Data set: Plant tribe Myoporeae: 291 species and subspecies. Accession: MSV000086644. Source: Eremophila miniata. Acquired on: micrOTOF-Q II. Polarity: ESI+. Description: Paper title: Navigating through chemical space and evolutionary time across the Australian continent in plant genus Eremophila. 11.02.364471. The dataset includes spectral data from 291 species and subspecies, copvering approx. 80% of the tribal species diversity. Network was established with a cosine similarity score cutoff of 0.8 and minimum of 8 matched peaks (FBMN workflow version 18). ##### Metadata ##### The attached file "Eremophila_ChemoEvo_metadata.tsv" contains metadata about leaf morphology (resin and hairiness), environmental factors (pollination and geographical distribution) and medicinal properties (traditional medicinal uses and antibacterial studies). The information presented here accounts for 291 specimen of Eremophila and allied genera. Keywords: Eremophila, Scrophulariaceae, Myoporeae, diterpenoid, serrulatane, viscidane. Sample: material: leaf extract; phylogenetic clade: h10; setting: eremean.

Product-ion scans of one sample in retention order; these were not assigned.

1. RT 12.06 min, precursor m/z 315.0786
```
    93.0708|4.2
    95.0851|3.3
    105.0724|2.4
    119.0852|4.9
    135.0803|3.1
    159.1148|3.5
    168.0052|4.7
    175.1119|3.6
    300.0635|100.0
    301.0680|13.6
```

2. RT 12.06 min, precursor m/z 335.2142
```
    81.0696|64.6
    93.0694|81.4
    95.0863|45.0
    105.0697|50.9
    107.0868|60.3
    119.0855|47.2
    121.1010|100.0
    135.0804|93.1
    147.1176|35.9
    175.1109|59.7
```

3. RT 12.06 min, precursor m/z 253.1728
```
    81.0704|61.8
    85.0650|100.0
    93.0717|37.3
    95.0859|36.8
    107.0841|35.2
    109.0654|35.8
    109.1004|53.0
    119.0860|56.0
    121.1020|84.6
    135.1163|38.7
```

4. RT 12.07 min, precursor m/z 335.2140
```
    81.0683|73.7
    93.0699|81.5
    95.0857|54.1
    107.0844|57.2
    119.0858|60.0
    121.1013|100.0
    135.0802|81.2
    145.0994|44.6
    147.1189|54.4
    159.1186|55.7
```

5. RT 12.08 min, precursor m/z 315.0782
```
    107.0844|2.0
    119.0858|3.0
    121.0999|2.9
    135.0794|2.4
    159.1160|2.0
    168.0058|3.7
    300.0628|100.0
    301.0665|15.7
    302.0664|2.3
```

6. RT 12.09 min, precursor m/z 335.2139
```
    81.0697|58.8
    93.0695|81.3
    95.0863|64.2
    105.0702|49.5
    107.0871|44.6
    119.0829|44.2
    121.1025|93.3
    135.0804|100.0
    147.1157|44.1
    159.1159|43.6
```

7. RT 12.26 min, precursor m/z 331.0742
```
    93.0719|23.1
    107.0846|17.4
    109.1025|15.9
    119.0884|20.1
    133.1030|22.4
    135.0799|32.0
    145.1008|18.5
    175.1081|21.1
    316.0569|100.0
    317.0675|21.1
```

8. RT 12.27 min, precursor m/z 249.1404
```
    83.0478|100.0
    84.0496|8.6
    91.0548|5.5
    93.0683|8.3
    105.0689|12.1
    108.1050|7.6
    119.0854|9.1
    145.0985|13.6
    147.1330|7.0
    168.9903|5.3
```

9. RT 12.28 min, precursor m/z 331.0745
```
    81.0704|9.2
    105.0703|12.3
    119.0854|16.1
    121.1033|15.0
    133.1051|8.9
    135.0818|21.3
    145.1007|9.5
    175.1133|14.2
    316.0592|100.0
    317.0594|22.5
```

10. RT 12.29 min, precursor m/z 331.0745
```
    93.0745|7.2
    107.0848|6.1
    119.0851|12.8
    121.1007|8.2
    135.0826|11.8
    159.1131|8.0
    161.0992|6.8
    175.1107|8.2
    316.0588|100.0
    317.0642|22.5
```

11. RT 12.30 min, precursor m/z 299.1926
```
    105.0717|46.7
    119.0861|100.0
    131.0875|25.6
    143.0822|24.9
    145.1004|48.0
    157.1021|64.5
    158.1067|22.1
    159.1203|33.4
    169.0993|32.2
    197.1321|39.8
```

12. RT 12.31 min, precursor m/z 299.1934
```
    95.0850|17.1
    105.0711|50.4
    107.0867|19.7
    119.0859|100.0
    143.0857|17.5
    145.1001|47.2
    157.1005|92.2
    159.1168|39.2
    169.1018|26.3
    197.1380|21.3
```

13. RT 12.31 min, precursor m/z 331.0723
```
    93.0692|6.8
    105.0724|8.1
    107.0843|10.0
    119.0859|8.4
    121.1012|6.8
    135.0824|12.0
    161.0979|6.8
    175.1102|8.5
    316.0581|100.0
    317.0697|12.3
```

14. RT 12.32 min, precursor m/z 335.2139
```
    93.0704|100.0
    105.0694|36.4
    107.0856|40.3
    119.0828|39.6
    121.1011|38.9
    135.0797|37.3
    153.0930|40.4
    161.1317|45.7
    175.1108|35.9
    207.1361|46.4
```

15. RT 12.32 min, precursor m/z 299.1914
```
    105.0691|44.0
    107.0856|16.1
    119.0855|100.0
    143.0853|16.2
    145.1007|33.9
    155.0849|17.0
    157.1019|69.6
    159.1164|45.8
    169.1008|20.6
    197.1354|15.4
```

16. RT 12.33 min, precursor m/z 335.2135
```
    81.0696|29.2
    93.0700|100.0
    119.0849|35.8
    121.1005|29.5
    153.0912|50.9
    159.1164|34.2
    161.1316|37.0
    189.1278|27.7
    213.1270|30.5
    299.2018|41.6
```

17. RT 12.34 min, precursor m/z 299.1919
```
    91.0542|13.8
    105.0687|27.4
    119.0858|100.0
    143.0848|27.9
    145.1021|31.7
    155.0869|13.4
    157.1015|71.4
    159.1172|37.8
    169.1009|18.4
    197.1346|18.1
```

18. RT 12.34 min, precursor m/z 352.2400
```
    93.0701|100.0
    119.0840|47.9
    121.1027|19.8
    123.1180|30.0
    151.1125|23.3
    157.1023|22.5
    159.1158|31.8
    195.1032|20.1
    213.1260|27.1
    299.2021|31.2
```

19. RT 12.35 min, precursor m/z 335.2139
```
    93.0699|100.0
    107.0854|29.9
    119.0855|29.9
    123.1159|29.2
    153.0911|52.1
    161.1313|36.6
    189.1273|26.9
    207.1365|33.6
    213.1272|29.6
    299.2000|44.8
```

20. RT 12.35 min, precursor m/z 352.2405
```
    93.0702|100.0
    107.0863|16.2
    119.0861|31.7
    121.1018|18.8
    123.1171|24.9
    151.1128|19.5
    159.1171|23.7
    195.1041|16.0
    213.1288|18.7
    299.2008|27.0
```

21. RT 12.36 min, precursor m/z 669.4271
```
    151.1119|4.6
    195.1044|4.9
    213.1182|5.1
    271.2060|6.4
    299.1997|29.0
    300.2036|7.2
    317.2094|28.1
    318.2137|5.5
    335.2229|100.0
    336.2255|21.2
```

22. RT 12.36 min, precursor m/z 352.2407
```
    93.0704|100.0
    119.0865|20.2
    121.1029|15.1
    123.1177|24.4
    151.1107|23.2
    159.1175|21.3
    161.1324|14.8
    195.1062|16.0
    213.1268|22.3
    299.2007|30.3
```

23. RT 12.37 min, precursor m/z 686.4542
```
    299.2000|14.8
    300.2034|2.4
    317.2116|8.0
    318.2121|2.3
    335.2226|100.0
    336.2259|22.0
    352.2495|5.8
```

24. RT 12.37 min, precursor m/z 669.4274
```
    151.1131|4.4
    195.1017|4.3
    213.1175|5.3
    271.2050|6.7
    299.2009|32.7
    300.2038|7.2
    317.2108|25.2
    318.2165|5.6
    335.2219|100.0
    336.2253|22.7
```

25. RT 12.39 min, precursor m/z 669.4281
```
    151.1119|4.8
    195.1030|5.0
    213.1167|4.9
    271.2059|4.6
    299.1998|31.7
    300.2039|6.6
    317.2118|25.1
    318.2134|5.6
    335.2219|100.0
    336.2248|22.9
```

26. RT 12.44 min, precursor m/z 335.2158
```
    93.0702|100.0
    107.0856|27.9
    119.0857|27.7
    121.1011|25.6
    153.0918|45.4
    161.1330|36.0
    175.1120|54.8
    207.1389|29.4
    213.1292|32.6
    299.2004|40.3
```

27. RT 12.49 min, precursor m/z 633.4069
```
    195.1021|11.9
    207.1375|12.6
    243.1375|17.2
    253.1945|15.6
    255.2151|13.1
    281.1903|22.7
    299.2000|83.4
    300.2052|19.0
    317.2114|100.0
    318.2168|17.0
```

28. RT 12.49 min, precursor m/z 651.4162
```
    213.1124|15.6
    213.1307|17.4
    271.2106|21.4
    299.2020|71.2
    300.2036|19.2
    315.0898|16.1
    317.2086|80.4
    318.2119|26.3
    335.2219|100.0
    336.2255|22.0
```

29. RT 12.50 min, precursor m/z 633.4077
```
    195.1027|15.3
    207.1389|15.5
    243.1370|18.3
    253.1971|17.7
    255.2095|16.1
    281.1902|20.7
    299.2013|88.7
    300.2046|16.9
    317.2114|100.0
    318.2146|17.7
```

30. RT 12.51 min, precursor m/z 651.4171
```
    151.1110|13.2
    175.1116|17.3
    219.1723|13.7
    271.2062|15.6
    299.2034|85.7
    300.2085|17.9
    317.2130|59.9
    319.2311|15.0
    335.2208|100.0
    336.2305|18.3
```

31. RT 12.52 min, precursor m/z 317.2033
```
    69.0696|42.6
    81.0701|31.0
    93.0700|100.0
    105.0712|55.9
    107.0859|43.3
    119.0858|55.0
    121.1009|41.9
    147.1176|37.0
    161.1326|53.3
    189.1269|28.5
```

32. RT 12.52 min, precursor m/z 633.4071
```
    195.1019|13.5
    207.1367|11.9
    243.1381|17.7
    253.1945|17.8
    255.2114|12.8
    281.1904|19.3
    299.2017|86.8
    300.2054|17.0
    317.2116|100.0
    318.2154|21.9
```

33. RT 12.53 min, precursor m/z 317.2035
```
    69.0697|43.8
    81.0699|37.0
    93.0702|100.0
    105.0697|65.3
    107.0859|47.4
    119.0857|53.8
    121.1007|48.8
    147.1164|45.2
    161.1339|64.3
    189.1273|34.6
```

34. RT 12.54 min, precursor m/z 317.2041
```
    69.0697|41.0
    81.0704|35.0
    93.0701|100.0
    105.0702|71.1
    107.0860|55.8
    119.0859|59.7
    121.1011|43.8
    147.1172|44.7
    161.1332|60.4
    189.1272|38.8
```

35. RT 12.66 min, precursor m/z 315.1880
```
    81.0701|44.6
    93.0703|70.2
    105.0702|65.5
    119.0850|74.7
    121.1019|73.7
    159.1163|100.0
    161.1330|48.8
    187.1493|70.8
    197.1319|45.9
    215.1443|67.8
```

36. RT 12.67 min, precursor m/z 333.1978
```
    69.0698|41.5
    93.0697|100.0
    105.0692|42.5
    107.0857|60.4
    119.0858|100.0
    121.1012|57.3
    135.0797|64.1
    147.0812|48.6
    161.1310|72.4
    213.1277|46.5
```

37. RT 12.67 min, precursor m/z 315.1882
```
    81.0694|56.7
    93.0697|65.2
    105.0704|46.9
    119.0854|73.1
    121.1009|64.0
    159.1180|99.2
    161.1340|42.5
    187.1472|100.0
    197.1327|53.9
    215.1428|66.7
```

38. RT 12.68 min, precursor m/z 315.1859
```
    81.0697|61.1
    93.0695|73.1
    105.0711|79.2
    119.0851|100.0
    121.1021|75.2
    159.1180|100.0
    161.1320|59.3
    187.1490|91.7
    197.1317|60.1
    215.1434|85.8
```

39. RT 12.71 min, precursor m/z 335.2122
```
    93.0691|74.0
    105.0714|28.1
    107.0847|34.6
    119.0855|100.0
    121.1017|50.0
    149.0946|27.5
    159.1180|64.6
    177.0884|35.0
    195.1045|58.0
    213.1249|80.8
```

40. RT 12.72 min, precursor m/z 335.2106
```
    93.0724|35.8
    107.0854|31.0
    119.0851|100.0
    121.1011|50.6
    135.0801|28.4
    149.0964|29.3
    159.1165|58.0
    177.0886|40.8
    195.1045|58.4
    213.1264|53.5
```

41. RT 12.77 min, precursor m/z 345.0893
```
    281.0448|43.1
    284.0657|16.1
    287.0551|57.7
    288.0579|14.3
    312.0628|97.4
    313.0699|18.3
    315.0503|46.1
    329.0660|73.2
    330.0734|100.0
    331.0768|27.5
```

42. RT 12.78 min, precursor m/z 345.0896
```
    281.0447|36.1
    284.0684|15.7
    287.0553|49.4
    312.0624|69.9
    313.0677|16.9
    315.0502|39.5
    316.0527|6.4
    329.0666|69.2
    330.0733|100.0
    331.0767|19.9
```

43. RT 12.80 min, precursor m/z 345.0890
```
    281.0439|39.4
    284.0703|10.9
    287.0546|44.7
    312.0615|78.6
    313.0671|16.2
    315.0526|34.7
    316.0531|8.8
    329.0664|65.3
    330.0729|100.0
    331.0770|18.6
```

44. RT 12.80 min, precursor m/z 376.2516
```
    109.0593|16.3
    209.1210|42.0
    219.1161|21.2
    225.1621|15.3
    275.1715|24.5
    292.2037|65.9
    293.1870|33.4
    302.1855|100.0
    358.2401|21.5
```

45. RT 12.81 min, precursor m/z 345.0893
```
    281.0455|37.1
    284.0698|9.5
    287.0551|38.4
    311.0547|6.8
    312.0627|74.8
    313.0677|17.1
    315.0497|29.2
    329.0656|59.1
    330.0736|100.0
    331.0779|14.2
```

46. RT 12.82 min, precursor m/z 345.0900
```
    281.0448|34.9
    284.0672|9.7
    287.0544|41.4
    288.0565|6.2
    312.0633|70.0
    313.0666|13.8
    315.0504|32.5
    329.0664|65.1
    330.0728|100.0
    331.0772|15.9
```

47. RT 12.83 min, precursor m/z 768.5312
```
    317.2121|4.5
    376.1370|5.2
    376.2588|100.0
    377.2630|30.1
    378.2041|3.8
    393.2869|79.0
    394.2927|22.5
    609.8520|5.1
```

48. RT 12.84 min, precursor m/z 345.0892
```
    281.0451|36.0
    284.0681|10.3
    287.0558|41.5
    288.0576|8.6
    312.0626|79.4
    313.0674|18.3
    315.0499|32.0
    329.0660|62.3
    330.0733|100.0
    331.0771|14.3
```

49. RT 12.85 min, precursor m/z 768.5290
```
    363.2081|2.8
    376.2601|100.0
    377.2676|32.6
    378.2653|3.7
    393.2843|65.2
    394.2912|20.7
    394.4738|3.3
    395.2605|4.6
    395.3012|3.4
    528.2914|2.7
```

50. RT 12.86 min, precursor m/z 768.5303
```
    272.1953|3.2
    376.2588|100.0
    377.2613|21.3
    377.4126|2.1
    378.2656|4.5
    393.2882|64.2
    394.2806|18.5
    395.2833|3.4
```

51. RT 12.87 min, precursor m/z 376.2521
```
    208.1414|11.2
    209.1303|51.4
    219.1158|9.2
    275.1744|15.1
    292.2014|68.2
    293.1880|94.1
    294.1875|16.6
    302.1853|100.0
    303.1875|25.2
    358.2454|18.6
```

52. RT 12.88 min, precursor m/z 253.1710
```
    77.0360|12.1
    93.0702|40.0
    95.0843|26.0
    105.0698|18.6
    107.0884|22.6
    109.0628|12.2
    133.1011|23.6
    147.1179|25.2
    149.1328|100.0
    189.1637|29.5
```

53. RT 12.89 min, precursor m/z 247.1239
```
    81.0681|17.7
    91.0555|14.7
    93.0678|11.6
    95.0124|100.0
    109.1021|35.4
    131.0880|17.5
    133.1031|16.2
    145.0995|11.1
    161.0944|13.8
    229.1231|97.3
```

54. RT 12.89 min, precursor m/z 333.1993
```
    81.0701|19.3
    93.0701|46.3
    95.0854|18.7
    105.0718|26.0
    107.0877|22.9
    119.0851|26.4
    121.1015|100.0
    135.0825|37.5
    149.0956|21.8
    175.1132|35.0
```

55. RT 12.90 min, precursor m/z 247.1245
```
    93.0691|12.2
    95.0125|72.6
    105.0702|13.6
    107.0855|11.9
    109.1006|62.5
    131.0859|20.1
    133.0999|14.4
    151.1091|18.8
    161.0957|22.9
    229.1220|100.0
```

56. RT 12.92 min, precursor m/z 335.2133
```
    81.0700|22.6
    93.0698|49.1
    105.0709|25.4
    107.0860|18.5
    119.0848|42.0
    121.1014|100.0
    159.1183|21.3
    175.1078|17.3
    185.1316|20.7
    197.1306|16.3
```

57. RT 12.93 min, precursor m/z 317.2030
```
    81.0695|39.0
    91.0541|34.5
    93.0700|100.0
    105.0693|68.3
    107.0851|73.7
    119.0856|71.0
    121.1009|48.9
    147.1180|33.4
    161.1326|96.0
    189.1259|44.4
```

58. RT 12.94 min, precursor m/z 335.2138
```
    81.0692|24.0
    93.0694|57.7
    105.0705|19.8
    119.0846|55.6
    121.1003|100.0
    131.0837|18.4
    133.0988|17.7
    159.1182|35.2
    185.1335|18.6
    213.1250|30.6
```

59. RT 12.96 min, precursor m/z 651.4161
```
    119.0853|9.1
    159.1173|9.1
    207.1317|14.8
    253.1937|10.5
    255.2102|11.6
    271.2040|10.2
    299.2011|52.5
    300.2039|17.6
    317.2083|100.0
    318.2152|26.0
```

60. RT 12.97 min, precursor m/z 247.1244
```
    83.0497|21.6
    95.0128|100.0
    109.1016|31.4
    119.0877|8.9
    133.1019|8.3
    147.0811|19.2
    159.0798|8.7
    161.0944|9.5
    229.1235|46.5
    230.1241|8.9
```

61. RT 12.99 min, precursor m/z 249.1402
```
    81.0695|6.1
    83.0487|35.9
    91.0551|6.4
    95.0130|100.0
    96.0173|6.2
    109.1005|13.3
    119.0871|6.9
    121.1014|6.2
    147.0812|19.8
    229.1232|15.6
```

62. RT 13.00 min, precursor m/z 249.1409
```
    83.0487|35.5
    91.0539|5.3
    93.0689|5.5
    95.0130|100.0
    96.0174|5.8
    109.1013|8.2
    119.0859|7.0
    121.0998|6.8
    147.0813|22.9
    229.1237|8.4
```

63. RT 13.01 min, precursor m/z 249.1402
```
    81.0689|4.6
    83.0488|31.2
    95.0128|100.0
    96.0172|5.2
    109.1000|6.2
    119.0849|7.9
    121.1026|4.9
    129.0715|4.1
    147.0792|22.7
    229.1234|6.5
```

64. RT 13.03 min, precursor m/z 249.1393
```
    83.0489|29.7
    91.0527|4.5
    95.0124|100.0
    96.0171|4.2
    109.1005|5.0
    119.0853|7.5
    121.1020|4.8
    129.0690|5.3
    147.0806|20.5
    229.1229|5.6
```

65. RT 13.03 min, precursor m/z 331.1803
```
    93.0693|21.2
    105.0700|17.6
    119.0840|38.1
    121.1012|31.5
    135.0808|20.9
    147.0794|75.6
    149.0944|14.9
    159.0813|100.0
    165.0919|15.3
    209.0912|14.5
```

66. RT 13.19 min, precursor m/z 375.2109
```
    83.0497|38.6
    95.0482|35.5
    173.1299|54.3
    201.1321|43.7
    209.1257|36.5
    220.1786|36.5
    275.1964|38.6
    293.1820|38.1
    302.1834|100.0
    302.2303|75.6
```

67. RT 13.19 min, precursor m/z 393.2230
```
    93.0746|5.4
    95.0475|5.8
    191.1501|6.6
    202.1283|12.6
    219.1348|7.1
    293.1794|7.0
    297.1696|7.0
    376.2591|100.0
    377.2680|24.0
    377.3806|5.6
```

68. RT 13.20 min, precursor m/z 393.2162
```
    95.0473|13.1
    95.0873|8.9
    133.1015|11.6
    175.1421|9.4
    191.1422|13.3
    201.1269|15.7
    219.1353|13.8
    297.1697|9.9
    376.2585|100.0
    377.2645|16.0
```

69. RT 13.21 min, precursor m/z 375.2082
```
    83.0472|39.9
    95.0493|100.0
    95.0856|16.3
    96.0522|10.2
    191.1432|23.9
    199.1494|11.5
    201.1262|44.3
    285.1757|10.4
    302.1847|22.1
    315.1919|33.4
```

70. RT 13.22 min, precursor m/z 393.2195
```
    95.0481|44.2
    119.0840|19.9
    133.1005|23.8
    175.1478|20.6
    191.1420|59.0
    201.1295|39.3
    219.1376|32.0
    255.1597|16.7
    297.1697|27.2
    376.2573|100.0
```

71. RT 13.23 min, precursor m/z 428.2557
```
    95.0482|66.7
    113.0947|34.6
    191.1414|53.3
    201.1271|100.0
    219.1423|26.8
    237.1494|29.7
    269.1923|26.9
    297.1746|61.6
    315.1952|55.3
    375.2249|42.3
```

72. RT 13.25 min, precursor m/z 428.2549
```
    95.0494|66.8
    113.0962|66.1
    175.1487|34.0
    191.1456|64.0
    201.1265|85.1
    219.1407|36.3
    237.1488|29.3
    297.1721|100.0
    315.1971|39.3
    375.2101|39.3
```

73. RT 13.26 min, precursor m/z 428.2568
```
    95.0492|68.2
    113.0972|67.5
    175.1490|45.2
    191.1417|71.2
    201.1272|96.4
    219.1376|78.2
    237.1466|49.1
    297.1754|100.0
    315.1916|50.3
    375.2207|51.2
```

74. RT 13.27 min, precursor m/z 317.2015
```
    69.0707|64.0
    81.0696|41.4
    93.0700|100.0
    105.0689|80.0
    107.0854|60.1
    119.0849|75.2
    121.1016|69.5
    147.1165|44.5
    161.1330|74.9
    189.1270|59.1
```

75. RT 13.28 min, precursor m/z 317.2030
```
    69.0684|36.3
    93.0697|100.0
    95.0848|29.7
    105.0699|55.1
    107.0845|62.0
    119.0866|58.8
    121.1014|46.3
    147.1162|42.4
    161.1322|52.8
    189.1249|33.6
```

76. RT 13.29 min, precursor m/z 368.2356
```
    93.0696|64.6
    119.0851|61.5
    147.1178|63.7
    157.1008|63.1
    159.1145|72.7
    197.1326|63.0
    199.1478|68.2
    281.1893|61.6
    299.2001|100.0
    317.2089|62.5
```

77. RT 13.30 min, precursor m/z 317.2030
```
    69.0694|50.1
    81.0701|36.6
    91.0546|37.6
    93.0700|100.0
    105.0699|62.5
    107.0854|59.3
    119.0852|58.3
    121.1010|49.6
    147.1158|49.2
    161.1313|54.2
```

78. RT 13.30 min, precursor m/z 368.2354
```
    93.0704|56.2
    119.0841|72.2
    147.1173|81.2
    157.1000|66.3
    159.1162|49.6
    177.0916|52.9
    197.1329|56.4
    253.1938|62.4
    281.1884|48.3
    299.2023|100.0
```

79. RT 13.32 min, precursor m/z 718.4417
```
    243.1341|2.4
    299.2018|12.7
    300.2047|2.7
    317.2106|100.0
    318.2139|25.0
    319.2196|2.6
    368.2433|32.7
    369.2492|8.8
```

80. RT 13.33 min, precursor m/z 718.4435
```
    299.1992|10.8
    300.2039|2.8
    317.2111|100.0
    318.2152|24.0
    319.2148|3.2
    368.2442|32.0
    369.2460|7.3
```

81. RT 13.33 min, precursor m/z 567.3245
```
    119.0877|21.0
    121.1005|22.4
    133.0994|29.2
    159.1152|39.1
    165.0914|22.1
    211.1491|45.1
    212.1513|17.9
    257.1501|100.0
    258.1541|19.7
    275.1640|99.2
```

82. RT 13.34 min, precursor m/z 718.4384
```
    299.1972|11.6
    317.2108|100.0
    318.2139|26.8
    319.2203|2.6
    368.2412|35.2
    369.2434|9.0
```

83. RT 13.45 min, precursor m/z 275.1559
```
    81.0691|17.7
    93.0691|19.2
    109.0285|100.0
    109.0640|12.2
    111.0443|42.2
    119.0853|17.2
    123.0429|21.3
    137.0584|12.7
    153.0535|25.6
    165.0899|12.9
```

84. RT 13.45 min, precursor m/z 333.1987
```
    81.0699|36.1
    93.0697|100.0
    105.0703|60.6
    107.0839|42.7
    119.0855|80.2
    121.0994|35.4
    133.1006|32.5
    135.0795|34.8
    159.1151|70.1
    213.1270|47.1
```

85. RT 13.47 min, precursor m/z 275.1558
```
    93.0697|17.9
    107.0853|9.9
    109.0287|100.0
    109.0625|9.8
    111.0439|48.0
    119.0851|12.9
    123.0434|19.1
    137.0598|12.4
    153.0538|19.7
    165.0899|11.8
```

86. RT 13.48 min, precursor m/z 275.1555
```
    81.0695|11.6
    93.0699|20.6
    105.0694|10.1
    109.0284|100.0
    111.0441|47.4
    119.0849|17.2
    123.0451|22.0
    137.0596|13.5
    153.0549|16.5
    165.0921|12.4
```

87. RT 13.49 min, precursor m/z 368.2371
```
    81.0697|30.4
    93.0701|100.0
    105.0699|29.3
    107.0855|18.8
    119.0859|28.7
    121.1011|25.2
    123.1164|30.7
    133.0997|14.8
    145.0998|13.4
    159.1165|23.2
```

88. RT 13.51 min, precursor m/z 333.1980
```
    81.0687|33.0
    93.0702|76.1
    105.0691|54.2
    107.0858|32.2
    119.0849|71.2
    121.1010|100.0
    135.0802|55.8
    159.1160|87.9
    211.1488|29.9
    213.1252|42.0
```

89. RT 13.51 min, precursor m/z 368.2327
```
    79.0528|12.4
    81.0697|25.6
    93.0702|100.0
    105.0693|25.4
    107.0854|15.1
    119.0858|25.5
    121.1011|24.6
    123.1164|26.2
    147.1180|11.8
    159.1150|22.6
```

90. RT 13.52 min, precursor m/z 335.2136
```
    81.0688|12.8
    91.0547|10.8
    93.0701|26.9
    105.0698|13.1
    119.0846|20.1
    121.1005|100.0
    135.0815|12.6
    159.1171|20.2
    175.1111|22.2
    213.1239|14.9
```

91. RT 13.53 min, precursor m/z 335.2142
```
    81.0703|7.9
    93.0698|20.3
    105.0695|8.1
    107.0899|6.2
    119.0845|12.4
    121.1005|100.0
    122.1058|9.7
    159.1179|9.3
    175.1119|13.9
    213.1284|12.8
```

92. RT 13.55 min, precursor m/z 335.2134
```
    79.0532|5.3
    93.0698|19.0
    107.0847|5.8
    109.1024|5.2
    119.0850|8.5
    121.1012|100.0
    122.1040|11.9
    159.1171|7.7
    175.1105|8.3
    213.1267|9.3
```

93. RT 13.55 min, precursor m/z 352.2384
```
    81.0688|9.4
    93.0703|20.5
    95.0858|9.4
    107.0880|10.5
    119.0845|15.9
    121.1009|100.0
    159.1158|10.1
    175.1139|8.1
    185.1319|8.9
    213.1282|13.1
```

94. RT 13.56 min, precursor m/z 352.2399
```
    91.0558|9.0
    93.0709|15.2
    105.0685|11.2
    119.0852|15.5
    121.1010|100.0
    122.1038|14.4
    123.1160|7.8
    147.1165|9.6
    159.1150|9.4
    213.1317|9.7
```

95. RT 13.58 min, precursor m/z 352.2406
```
    81.0686|8.0
    93.0693|15.8
    105.0698|9.7
    119.0914|12.9
    121.1022|100.0
    122.1042|8.6
    159.1132|9.8
    213.1268|11.3
    271.2018|8.4
    299.2022|10.2
```

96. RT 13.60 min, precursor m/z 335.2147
```
    93.0706|27.5
    105.0667|7.9
    119.0856|12.9
    121.1012|100.0
    122.1039|14.0
    135.0802|7.6
    145.1037|8.9
    159.1189|10.9
    175.1104|7.8
    213.1260|11.9
```

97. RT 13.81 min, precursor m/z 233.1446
```
    79.0561|11.2
    81.0704|9.0
    93.0679|7.6
    95.0127|100.0
    96.0160|8.5
    105.0673|9.2
    119.0871|8.6
    131.0816|8.0
    145.1053|10.7
    187.1480|13.7
```

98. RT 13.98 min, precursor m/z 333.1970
```
    81.0699|25.2
    83.0505|22.0
    93.0683|100.0
    105.0683|49.8
    119.0859|45.3
    121.1010|43.5
    157.1032|27.3
    159.1159|27.6
    165.0909|22.8
    213.1284|27.1
```

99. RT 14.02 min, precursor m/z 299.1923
```
    81.0692|15.8
    91.0542|28.8
    93.0710|100.0
    107.0854|12.7
    119.0833|16.9
    121.0991|9.7
    133.1016|11.5
    145.0994|11.8
    157.0988|10.7
    159.1176|14.7
```

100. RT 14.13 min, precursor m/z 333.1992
```
    93.0704|78.6
    105.0710|29.7
    119.0868|49.9
    121.1024|34.2
    123.1159|28.7
    159.1163|57.3
    185.1328|40.6
    193.0869|26.5
    195.1148|38.3
    213.1292|100.0
```
